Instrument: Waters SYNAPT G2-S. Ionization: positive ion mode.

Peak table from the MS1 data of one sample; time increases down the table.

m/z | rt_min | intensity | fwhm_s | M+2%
150.091 | 2.12 | 5.7e3 | 7 | -
163.112 | 2.12 | 5.3e3 | 4 | -
162.092 | 2.12 | 3.3e3 | 5 | -
197.117 | 2.12 | 3.3e3 | 4 | -
167.106 | 2.12 | 3.1e3 | 5 | -
121.101 | 2.12 | 2.3e3 | 13 | -
289.071 | 2.12 | 2.0e3 | 5 | -
107.086 | 2.12 | 2.0e3 | 9 | -
122.060 | 2.12 | 1.9e3 | 7 | -
135.117 | 2.12 | 1.8e3 | 7 | -
189.091 | 2.12 | 1.5e3 | 9 | -
145.049 | 2.12 | 1.1e3 | 6 | -
127.039 | 2.12 | 9.9e2 | 12 | -
441.152 | 2.12 | 6.9e2 | 12 | -
385.184 | 2.12 | 6.7e2 | 7 | -
202.097 | 2.14 | 6.7e3 | 5 | -
223.144 | 2.14 | 4.0e3 | 7 | -
425.177 | 2.14 | 2.5e3 | 5 | -
209.154 | 2.14 | 2.0e3 | 9 | -
233.118 | 2.14 | 1.1e3 | 17 | -
191.143 | 2.14 | 1.0e3 | 11 | -
427.192 | 2.14 | 1.0e3 | 11 | -
231.102 | 2.14 | 7.9e2 | 13 | -
267.159 | 2.14 | 5.4e2 | 7 | -
211.144 | 2.16 | 6.0e3 | 4 | -
279.169 | 2.16 | 3.7e3 | 12 | -
144.081 | 2.16 | 2.6e3 | 5 | -
159.101 | 2.16 | 1.8e3 | 4 | -
309.132 | 2.16 | 1.8e3 | 22 | -
139.074 | 2.16 | 1.6e3 | 4 | -
341.121 | 2.16 | 1.3e3 | 9 | -
237.149 | 2.16 | 8.8e2 | 12 | -
155.071 | 2.16 | 7.9e2 | 7 | -
441.172 | 2.16 | 6.3e2 | 8 | -
144.102 | 2.16 | 6.1e2 | 22 | -
147.044 | 2.19 | 8.3e3 | 5 | -
423.197 | 2.19 | 3.7e3 | 4 | -
165.127 | 2.19 | 3.7e3 | 7 | -
287.091 | 2.19 | 3.1e3 | 5 | -
147.080 | 2.19 | 2.1e3 | 13 | -
196.095 | 2.20 | 7.6e3 | 3 | -
279.134 | 2.20 | 6.6e3 | 5 | -
245.095 | 2.20 | 5.4e3 | 3 | -
291.101 | 2.20 | 4.8e3 | 3 | -
423.162 | 2.20 | 1.3e3 | 14 | -
225.149 | 2.20 | 9.9e2 | 13 | -
273.129 | 2.20 | 7.4e2 | 7 | -
198.112 | 2.22 | 8.1e3 | 5 | -
192.102 | 2.22 | 7.7e3 | 3 | -
252.121 | 2.22 | 5.4e3 | 4 | -
165.091 | 2.22 | 4.0e3 | 7 | -
238.144 | 2.22 | 4.0e3 | 5 | -
134.096 | 2.22 | 3.7e3 | 4 | -
251.139 | 2.22 | 3.7e3 | 4 | -
355.172 | 2.22 | 3.0e3 | 7 | -
123.080 | 2.22 | 1.9e3 | 7 | -
155.107 | 2.22 | 1.7e3 | 13 | -
222.131 | 2.22 | 1.6e3 | 5 | -
387.126 | 2.22 | 1.5e3 | 5 | -
265.105 | 2.22 | 1.4e3 | 11 | -
201.125 | 2.22 | 1.2e3 | 16 | -
189.112 | 2.22 | 1.1e3 | 9 | -
205.122 | 2.22 | 1.1e3 | 21 | -
229.120 | 2.22 | 1.1e3 | 8 | -
247.133 | 2.22 | 8.2e2 | 15 | -
143.107 | 2.22 | 7.2e2 | 7 | -
249.148 | 2.22 | 5.8e2 | 11 | -
225.160 | 2.24 | 4.5e3 | 6 | -
133.101 | 2.24 | 4.0e3 | 7 | -
160.076 | 2.24 | 3.9e3 | 7 | -
193.122 | 2.24 | 3.8e3 | 4 | -
593.300 | 2.24 | 3.5e3 | 17 | -
211.133 | 2.24 | 2.4e3 | 4 | -
175.112 | 2.24 | 2.1e3 | 5 | -
152.107 | 2.24 | 2.0e3 | 6 | -
371.131 | 2.24 | 1.9e3 | 8 | -
181.049 | 2.24 | 1.7e3 | 7 | -
204.069 | 2.24 | 1.1e3 | 5 | -
171.116 | 2.24 | 8.1e2 | 12 | -
226.108 | 2.24 | 7.6e2 | 19 | -
133.065 | 2.24 | 6.2e2 | 14 | -
145.065 | 2.24 | 4.8e2 | 8 | -
373.147 | 2.25 | 4.0e3 | 4 | -
223.095 | 2.25 | 3.3e3 | 5 | -
307.115 | 2.25 | 2.9e3 | 4 | -
365.117 | 2.25 | 2.3e3 | 4 | -
297.167 | 2.25 | 1.4e3 | 6 | -
211.095 | 2.25 | 1.0e3 | 15 | -
254.138 | 2.25 | 1.0e3 | 5 | -
417.155 | 2.25 | 1.0e3 | 4 | -
301.123 | 2.25 | 1.0e3 | 14 | -
275.139 | 2.25 | 9.2e2 | 14 | -
250.144 | 2.27 | 5.9e3 | 3 | -
215.084 | 2.27 | 4.2e3 | 5 | -
184.097 | 2.27 | 3.5e3 | 10 | -
197.117 | 2.27 | 3.5e3 | 6 | -
122.028 | 2.27 | 1.7e3 | 4 | -
156.066 | 2.27 | 1.5e3 | 5 | -
463.254 | 2.27 | 9.6e2 | 15 | -
283.165 | 2.27 | 6.6e2 | 15 | -
311.183 | 2.27 | 5.7e2 | 4 | -
351.137 | 2.29 | 7.0e3 | 4 | -
153.090 | 2.29 | 3.4e3 | 6 | -
463.086 | 2.29 | 2.1e3 | 5 | -
265.155 | 2.29 | 1.9e3 | 4 | -
173.117 | 2.29 | 1.8e3 | 6 | -
280.116 | 2.29 | 1.5e3 | 12 | -
258.133 | 2.29 | 9.6e2 | 5 | -
287.055 | 2.29 | 8.6e2 | 14 | -
139.039 | 2.29 | 7.1e2 | 9 | -
383.130 | 2.29 | 6.9e2 | 13 | -
194.118 | 2.29 | 6.0e2 | 7 | -
327.202 | 2.31 | 6.6e3 | 4 | -
357.152 | 2.31 | 6.3e3 | 4 | -
187.087 | 2.31 | 3.7e3 | 4 | -
239.125 | 2.31 | 2.4e3 | 4 | -
249.111 | 2.31 | 2.4e3 | 5 | -
159.092 | 2.31 | 2.1e3 | 4 | -
151.075 | 2.31 | 1.9e3 | 4 | -
181.122 | 2.31 | 1.2e3 | 16 | -
350.127 | 2.31 | 6.4e2 | 4 | -
452.154 | 2.32 | 8.2e3 | 5 | -
269.172 | 2.32 | 1.7e3 | 5 | -
975.205 | 2.32 | 1.6e3 | 4 | -
126.066 | 2.34 | 4.4e3 | 4 | -
251.126 | 2.34 | 2.2e3 | 10 | -
282.131 | 2.34 | 1.8e3 | 7 | -
285.131 | 2.34 | 1.2e3 | 6 | -
183.102 | 2.34 | 1.1e3 | 12 | -
123.044 | 2.36 | 7.0e3 | 5 | -
163.039 | 2.36 | 6.2e3 | 4 | -
326.196 | 2.36 | 6.0e3 | 5 | -
450.139 | 2.36 | 3.9e3 | 3 | -
554.222 | 2.36 | 3.9e3 | 3 | -
293.148 | 2.36 | 2.3e3 | 8 | -
160.076 | 2.36 | 2.2e3 | 5 | -
162.092 | 2.36 | 1.9e3 | 3 | -
188.107 | 2.36 | 1.9e3 | 4 | -
205.097 | 2.36 | 1.8e3 | 5 | -
251.128 | 2.36 | 1.5e3 | 9 | -
107.049 | 2.36 | 1.3e3 | 5 | -
349.121 | 2.36 | 1.2e3 | 8 | -
211.132 | 2.36 | 1.2e3 | 5 | -
332.155 | 2.36 | 1.1e3 | 10 | -
263.164 | 2.36 | 5.2e2 | 13 | -
307.116 | 2.36 | 5.2e2 | 8 | -
174.091 | 2.37 | 5.5e3 | 4 | -
299.128 | 2.37 | 2.5e3 | 5 | -
302.196 | 2.37 | 1.7e3 | 6 | -
148.076 | 2.37 | 1.2e3 | 7 | -
292.117 | 2.37 | 9.6e2 | 10 | -
325.162 | 2.37 | 8.8e2 | 11 | -
253.154 | 2.37 | 7.7e2 | 8 | -
162.022 | 2.37 | 7.6e2 | 9 | -
269.138 | 2.37 | 4.9e2 | 16 | -
267.159 | 2.37 | 4.8e2 | 11 | -
275.100 | 2.39 | 3.1e3 | 5 | -
229.119 | 2.39 | 8.4e2 | 14 | -
309.127 | 2.39 | 5.6e2 | 8 | -
283.152 | 2.39 | 5.3e2 | 12 | -
180.138 | 2.41 | 7.3e3 | 5 | -
109.101 | 2.41 | 5.8e3 | 7 | -
425.177 | 2.41 | 3.4e3 | 5 | -
151.112 | 2.41 | 3.1e3 | 5 | -
123.117 | 2.41 | 2.8e3 | 7 | -
170.081 | 2.41 | 2.7e3 | 7 | -
442.171 | 2.41 | 1.6e3 | 6 | -
225.124 | 2.41 | 1.6e3 | 5 | -
337.163 | 2.41 | 1.1e3 | 22 | -
299.091 | 2.41 | 9.6e2 | 4 | -
441.151 | 2.41 | 8.1e2 | 8 | -
254.102 | 2.41 | 5.8e2 | 8 | -
147.044 | 2.41 | 4.8e2 | 9 | -
175.148 | 2.43 | 5.7e3 | 5 | -
133.101 | 2.43 | 3.0e3 | 6 | -
207.065 | 2.43 | 2.5e3 | 7 | -
427.192 | 2.43 | 2.3e3 | 7 | -
193.159 | 2.43 | 1.5e3 | 5 | -
284.093 | 2.43 | 8.5e2 | 11 | -
177.127 | 2.45 | 1.3e3 | 9 | -
309.182 | 2.45 | 1.1e3 | 8 | -
322.131 | 2.45 | 1.1e3 | 5 | -
264.121 | 2.47 | 8.5e3 | 5 | -
224.128 | 2.47 | 6.4e3 | 5 | -
426.176 | 2.47 | 6.2e3 | 5 | -
149.096 | 2.47 | 5.4e3 | 6 | -
120.081 | 2.47 | 1.7e3 | 5 | -
304.120 | 2.47 | 1.2e3 | 6 | -
201.123 | 2.47 | 1.0e3 | 10 | -
238.145 | 2.47 | 9.6e2 | 9 | -
280.095 | 2.47 | 7.3e2 | 6 | -
241.105 | 2.49 | 2.1e3 | 6 | -
1005.215 | 2.49 | 2.0e3 | 4 | -
408.163 | 2.49 | 1.9e3 | 4 | -
209.117 | 2.49 | 1.1e3 | 15 | -
311.183 | 2.49 | 8.1e2 | 9 | -
309.132 | 2.49 | 6.4e2 | 11 | -
178.086 | 2.51 | 4.6e3 | 9 | -
150.091 | 2.51 | 3.7e3 | 7 | -
369.151 | 2.51 | 3.1e3 | 4 | -
132.081 | 2.51 | 2.0e3 | 9 | -
224.093 | 2.51 | 1.7e3 | 5 | -
1035.229 | 2.51 | 1.7e3 | 5 | -
355.173 | 2.51 | 1.3e3 | 10 | -
285.075 | 2.52 | 4.6e3 | 3 | -
181.086 | 2.52 | 4.2e3 | 5 | -
223.096 | 2.52 | 3.1e3 | 4 | -
401.180 | 2.52 | 1.3e3 | 7 | -
328.175 | 2.52 | 1.2e3 | 15 | -
246.074 | 2.52 | 1.0e3 | 6 | -
243.121 | 2.52 | 8.8e2 | 7 | -
287.054 | 2.52 | 6.7e2 | 5 | -
249.148 | 2.52 | 6.2e2 | 17 | -
272.093 | 2.52 | 6.0e2 | 4 | -
351.139 | 2.52 | 4.1e2 | 9 | -
471.089 | 2.54 | 8.0e3 | 5 | -
196.095 | 2.54 | 5.6e3 | 4 | -
156.065 | 2.54 | 3.2e3 | 4 | -
107.049 | 2.54 | 2.8e3 | 4 | -
166.123 | 2.54 | 2.5e3 | 5 | -
441.190 | 2.54 | 2.0e3 | 4 | -
197.115 | 2.54 | 1.8e3 | 5 | -
282.131 | 2.54 | 1.5e3 | 3 | -
421.151 | 2.54 | 1.5e3 | 5 | -
287.091 | 2.54 | 1.5e3 | 4 | -
212.059 | 2.54 | 1.5e3 | 4 | -
155.107 | 2.54 | 1.3e3 | 7 | -
431.096 | 2.54 | 1.1e3 | 5 | -
452.156 | 2.54 | 4.8e2 | 6 | -
167.071 | 2.54 | 4.4e2 | 14 | -
157.123 | 2.56 | 3.7e3 | 4 | -
315.143 | 2.56 | 2.6e3 | 4 | -
477.102 | 2.56 | 2.1e3 | 4 | -
139.112 | 2.56 | 2.0e3 | 4 | -
259.097 | 2.56 | 2.0e3 | 6 | -
201.112 | 2.56 | 1.6e3 | 5 | -
123.044 | 2.56 | 1.4e3 | 6 | -
313.163 | 2.56 | 1.4e3 | 6 | -
401.120 | 2.56 | 1.1e3 | 12 | -
317.155 | 2.56 | 9.1e2 | 7 | -
193.086 | 2.56 | 5.7e2 | 24 | -
188.107 | 2.56 | 5.1e2 | 7 | -
203.107 | 2.56 | 3.8e2 | 5 | -
385.146 | 2.57 | 4.3e3 | 4 | -
214.144 | 2.57 | 1.8e3 | 3 | -
520.181 | 2.57 | 1.3e3 | 6 | -
183.101 | 2.57 | 1.3e3 | 5 | -
151.039 | 2.57 | 1.2e3 | 6 | -
240.159 | 2.57 | 1.1e3 | 5 | -
231.102 | 2.57 | 9.9e2 | 7 | -
194.117 | 2.57 | 7.4e2 | 13 | -
226.144 | 2.59 | 6.8e3 | 5 | -
191.070 | 2.59 | 3.6e3 | 3 | -
248.126 | 2.59 | 2.9e3 | 3 | -
225.110 | 2.59 | 2.2e3 | 6 | -
372.237 | 2.59 | 9.3e2 | 6 | -
337.161 | 2.59 | 7.3e2 | 17 | -
345.150 | 2.59 | 5.9e2 | 10 | -
337.212 | 2.61 | 3.4e3 | 3 | -
262.107 | 2.61 | 1.5e3 | 4 | -
265.155 | 2.61 | 1.3e3 | 8 | -
327.122 | 2.61 | 8.5e2 | 9 | -
116.976 | 2.61 | 4.8e2 | 10 | -
233.092 | 2.63 | 6.2e3 | 3 | -
174.091 | 2.63 | 3.5e3 | 4 | -
186.091 | 2.63 | 3.2e3 | 4 | -
130.050 | 2.63 | 1.8e3 | 5 | -
192.102 | 2.63 | 1.4e3 | 11 | -
232.099 | 2.63 | 1.2e3 | 7 | -
363.216 | 2.63 | 1.2e3 | 4 | -
173.081 | 2.63 | 7.8e2 | 5 | -
164.037 | 2.63 | 6.3e2 | 7 | -
371.131 | 2.64 | 6.9e3 | 3 | -
188.071 | 2.64 | 5.6e3 | 4 | -
173.117 | 2.64 | 2.8e3 | 4 | -
146.060 | 2.64 | 2.3e3 | 6 | -
118.065 | 2.64 | 2.3e3 | 5 | -
130.065 | 2.64 | 2.2e3 | 3 | -
302.142 | 2.64 | 2.0e3 | 9 | -
207.065 | 2.64 | 1.7e3 | 4 | -
300.087 | 2.64 | 1.3e3 | 8 | -
207.101 | 2.64 | 1.2e3 | 5 | -
247.133 | 2.64 | 1.2e3 | 10 | -
617.232 | 2.64 | 1.1e3 | 7 | -
644.179 | 2.64 | 1.1e3 | 4 | -
144.081 | 2.64 | 1.0e3 | 5 | -
451.121 | 2.64 | 9.0e2 | 6 | -
413.179 | 2.64 | 8.3e2 | 9 | -
382.143 | 2.64 | 7.8e2 | 7 | -
181.050 | 2.64 | 7.2e2 | 10 | -
309.164 | 2.64 | 6.2e2 | 4 | -
261.148 | 2.64 | 5.1e2 | 14 | -
245.118 | 2.64 | 3.9e2 | 7 | -
265.143 | 2.64 | 3.8e2 | 19 | -
203.143 | 2.64 | 3.8e2 | 21 | -
244.154 | 2.66 | 3.7e3 | 4 | -
123.117 | 2.66 | 2.8e3 | 4 | -
169.122 | 2.66 | 2.4e3 | 3 | -
300.127 | 2.66 | 1.8e3 | 6 | -
187.112 | 2.66 | 6.3e2 | 9 | -
205.086 | 2.66 | 4.6e2 | 11 | -
447.090 | 2.68 | 3.6e3 | 5 | -
491.804 | 2.68 | 2.7e3 | 5 | -
167.107 | 2.68 | 2.4e3 | 7 | -
151.112 | 2.68 | 2.3e3 | 6 | -
175.148 | 2.68 | 2.3e3 | 6 | -
133.101 | 2.68 | 1.9e3 | 7 | -
196.133 | 2.68 | 1.8e3 | 7 | -
287.054 | 2.68 | 1.5e3 | 7 | -
280.095 | 2.68 | 1.5e3 | 7 | -
178.086 | 2.68 | 1.4e3 | 6 | -
235.133 | 2.68 | 1.4e3 | 8 | -
193.133 | 2.68 | 1.1e3 | 7 | -
117.070 | 2.68 | 4.9e2 | 17 | -
445.076 | 2.69 | 8.0e3 | 5 | -
173.132 | 2.69 | 3.8e3 | 5 | -
532.644 | 2.69 | 3.5e3 | 5 | -
798.464 | 2.69 | 3.0e3 | 5 | -
533.312 | 2.69 | 1.9e3 | 6 | -
181.122 | 2.69 | 9.9e2 | 7 | -
210.112 | 2.69 | 7.7e2 | 7 | -
268.155 | 2.69 | 5.5e2 | 6 | -
287.146 | 2.72 | 7.2e3 | 6 | -
306.132 | 2.72 | 1.2e3 | 7 | -
293.137 | 2.72 | 1.2e3 | 16 | -
273.166 | 2.72 | 1.2e3 | 7 | -
292.121 | 2.72 | 1.0e3 | 7 | -
357.188 | 2.72 | 9.8e2 | 6 | -
349.125 | 2.72 | 7.3e2 | 6 | -
221.153 | 2.72 | 6.6e2 | 15 | -
277.142 | 2.72 | 6.3e2 | 7 | -
339.178 | 2.72 | 6.2e2 | 7 | -
145.064 | 2.72 | 4.9e2 | 13 | -
203.106 | 2.72 | 4.7e2 | 11 | -
191.118 | 2.74 | 5.9e3 | 3 | -
269.136 | 2.74 | 4.4e3 | 7 | -
235.018 | 2.74 | 1.6e3 | 4 | -
223.132 | 2.74 | 1.2e3 | 6 | -
325.197 | 2.74 | 6.7e2 | 4 | -
251.139 | 2.74 | 6.7e2 | 5 | -
279.160 | 2.74 | 4.2e2 | 12 | -
161.107 | 2.76 | 4.1e3 | 4 | -
305.089 | 2.76 | 4.0e3 | 4 | -
221.128 | 2.76 | 3.9e3 | 3 | -
225.124 | 2.76 | 3.6e3 | 4 | -
148.079 | 2.76 | 2.4e3 | 4 | -
179.118 | 2.76 | 2.4e3 | 5 | -
198.113 | 2.76 | 1.4e3 | 6 | -
180.102 | 2.76 | 6.9e2 | 8 | -
165.127 | 2.76 | 5.5e2 | 18 | -
246.044 | 2.77 | 4.1e3 | 3 | -
174.058 | 2.77 | 3.6e3 | 4 | -
186.091 | 2.77 | 3.1e3 | 3 | -
118.066 | 2.77 | 2.0e3 | 4 | -
120.995 | 2.77 | 2.0e3 | 4 | -
190.086 | 2.77 | 1.9e3 | 3 | -
100.076 | 2.77 | 1.4e3 | 4 | -
117.996 | 2.77 | 1.0e3 | 4 | -
176.071 | 2.77 | 6.9e2 | 8 | -
385.146 | 2.79 | 2.8e3 | 4 | -
169.123 | 2.79 | 1.6e3 | 5 | -
331.172 | 2.79 | 1.2e3 | 5 | -
333.148 | 2.79 | 7.2e2 | 6 | -
194.081 | 2.79 | 6.9e2 | 5 | -
501.171 | 2.81 | 5.2e3 | 4 | -
268.141 | 2.81 | 3.8e3 | 7 | -
285.148 | 2.81 | 3.7e3 | 3 | -
107.049 | 2.81 | 3.5e3 | 4 | -
287.092 | 2.81 | 2.9e3 | 4 | -
159.081 | 2.81 | 2.6e3 | 6 | -
147.080 | 2.81 | 2.1e3 | 4 | -
517.145 | 2.81 | 1.9e3 | 6 | -
153.055 | 2.81 | 1.1e3 | 3 | -
233.154 | 2.81 | 9.4e2 | 14 | -
479.190 | 2.81 | 9.3e2 | 6 | -
369.150 | 2.81 | 7.1e2 | 7 | -
362.170 | 2.81 | 6.9e2 | 7 | -
263.164 | 2.81 | 4.4e2 | 8 | -
170.118 | 2.83 | 8.3e3 | 3 | -
277.047 | 2.83 | 4.2e3 | 9 | -
133.101 | 2.83 | 2.9e3 | 7 | -
119.086 | 2.83 | 2.8e3 | 4 | -
409.183 | 2.83 | 2.5e3 | 4 | -
189.127 | 2.83 | 2.0e3 | 5 | -
423.162 | 2.83 | 1.7e3 | 5 | -
195.102 | 2.83 | 8.4e2 | 4 | -
293.020 | 2.83 | 5.1e2 | 11 | -
457.203 | 2.84 | 3.4e3 | 4 | -
191.107 | 2.84 | 3.1e3 | 6 | -
237.148 | 2.84 | 3.1e3 | 4 | -
371.167 | 2.84 | 2.5e3 | 5 | -
239.127 | 2.84 | 9.5e2 | 5 | -
265.156 | 2.84 | 7.9e2 | 7 | -
195.138 | 2.84 | 7.1e2 | 6 | -
343.039 | 2.84 | 6.9e2 | 5 | -
217.123 | 2.84 | 5.8e2 | 17 | -
152.062 | 2.84 | 5.3e2 | 12 | -
377.145 | 2.84 | 5.0e2 | 5 | -
159.117 | 2.84 | 4.8e2 | 32 | -
413.994 | 2.84 | 4.5e2 | 9 | -
